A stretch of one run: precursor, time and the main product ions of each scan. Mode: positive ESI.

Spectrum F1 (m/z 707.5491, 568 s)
top, >70%:
707.5441
high, 30-70%:
365.1359
mid, 10-30%:
703.9957, 704.4998, 704.9957, 705.4996
low, <10%:
366.1353, 115.1139, 696.4876, 173.1525, 699.0401, 216.9227, 338.2184, 686.5071, 269.7187, 301.2054, 367.1372, 696.5558, 176.1474, 618.4325, 698.5145, 704.6073

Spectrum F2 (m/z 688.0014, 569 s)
top, >70%:
685.0167, 685.5197
high, 30-70%:
173.1535, 231.1949, 115.1119, 686.0215, 687.9983
mid, 10-30%:
233.1747, 298.7399, 117.0907, 269.7200, 175.1313, 327.7610, 299.2367, 291.2129, 214.1557, 328.2641, 429.2806, 174.1537, 272.1946, 359.2553, 356.7804

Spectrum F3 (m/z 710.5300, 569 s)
top, >70%:
707.5484, 708.0467
high, 30-70%:
708.5462, 710.5240, 365.1335
mid, 10-30%:
707.4664, 366.1350, 173.1551
low, <10%:
708.4882, 707.9822, 708.4738, 706.9675, 700.2285, 116.1179, 706.4710, 215.0176, 413.0051, 540.7578, 552.3358, 259.9255, 532.0870, 580.3966

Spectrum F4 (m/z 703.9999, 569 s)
top, >70%:
703.9950
high, 30-70%:
365.1362, 699.9921
mid, 10-30%:
700.4893, 117.0891, 115.1176, 701.0037
low, <10%:
173.1530, 695.4814, 692.6267, 535.3304, 701.5010, 296.2473, 699.4194, 694.0402, 699.5311, 701.2135, 458.8682, 484.8300, 687.5345, 702.1771, 673.5258

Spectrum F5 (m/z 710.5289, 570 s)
top, >70%:
708.0472, 707.5474
high, 30-70%:
710.5256, 708.5477
mid, 10-30%:
365.1365, 706.9775, 707.4720, 707.9756, 173.1517
low, <10%:
366.1386, 699.5385, 115.1133, 708.4890, 706.4724, 707.9174, 117.0889, 160.1398, 233.1809, 312.7670, 699.0383, 495.8848, 163.0005

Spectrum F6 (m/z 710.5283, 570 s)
top, >70%:
707.5443, 708.0457
high, 30-70%:
708.5474, 710.5225
mid, 10-30%:
365.1365, 707.4760, 706.9696
low, <10%:
117.0914, 707.9764, 173.1547, 115.1114, 366.1327, 706.4695, 231.1976, 685.0104, 283.2617, 708.4797, 367.1436, 708.1688, 289.2349, 277.8702, 327.7515

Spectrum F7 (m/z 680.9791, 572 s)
top, >70%:
365.1342, 679.0031
high, 30-70%:
678.5076, 327.7599, 173.1534, 337.1052, 115.1134, 298.7365, 356.7799, 231.1945
mid, 10-30%:
366.1386, 299.2415, 117.0907, 680.9839, 291.2144, 269.7187, 292.0188, 289.2395, 329.2365, 444.3441, 233.1749, 338.1093

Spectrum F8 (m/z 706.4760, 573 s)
top, >70%:
704.0033
high, 30-70%:
365.1344, 706.4781, 704.4978, 173.1553
mid, 10-30%:
117.0909, 115.1115, 231.1965, 366.1440
low, <10%:
371.2567, 308.1189, 514.3797, 309.2017, 233.1817, 514.7225, 695.4771, 702.6841, 704.1837, 704.3944

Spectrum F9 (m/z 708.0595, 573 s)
top, >70%:
365.1364
high, 30-70%:
706.4766, 366.1417, 704.5020, 704.9979, 705.5016, 117.0900
mid, 10-30%:
231.1957, 703.9957, 173.1542, 284.8142, 291.2115, 699.0732, 619.4282, 705.6069, 269.7161, 282.9550, 371.7827, 700.0566, 542.7490, 551.3284, 199.1339

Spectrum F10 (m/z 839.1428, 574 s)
top, >70%:
839.1381
high, 30-70%:
173.1528
mid, 10-30%:
233.1725, 836.3025, 231.1993, 115.1115, 117.0904, 836.6234, 837.6304, 291.2125, 175.1306, 159.1314
low, <10%:
789.5886, 172.0293, 837.2810, 234.1768, 311.2184, 429.2805, 473.1558, 743.7694, 835.9883, 836.5660

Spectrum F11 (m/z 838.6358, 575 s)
top, >70%:
838.6343
mid, 10-30%:
115.1120, 836.2965, 173.1556, 836.9528, 835.9689, 836.6214
low, <10%:
365.1371, 117.0926, 175.1347, 835.5027, 365.7832, 554.0996, 473.3720, 371.2448, 836.0872, 836.9957, 99.0821, 232.1625, 233.1709, 269.7093, 289.2385

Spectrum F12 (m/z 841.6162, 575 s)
top, >70%:
839.1359, 838.6341
high, 30-70%:
839.6359, 841.6152
mid, 10-30%:
117.0900, 487.3243, 837.9607, 838.3087, 173.1535, 838.9659, 291.2133, 838.8316, 386.9528, 836.2521
low, <10%:
826.2604, 838.1983, 839.5400, 374.8198, 123.1192, 231.1977, 244.1615, 285.1026

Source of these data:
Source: Homo sapiens
Instrument: maXis
Study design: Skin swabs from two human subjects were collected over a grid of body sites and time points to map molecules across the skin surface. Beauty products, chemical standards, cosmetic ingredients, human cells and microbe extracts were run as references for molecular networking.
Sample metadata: material: skin swab
Project: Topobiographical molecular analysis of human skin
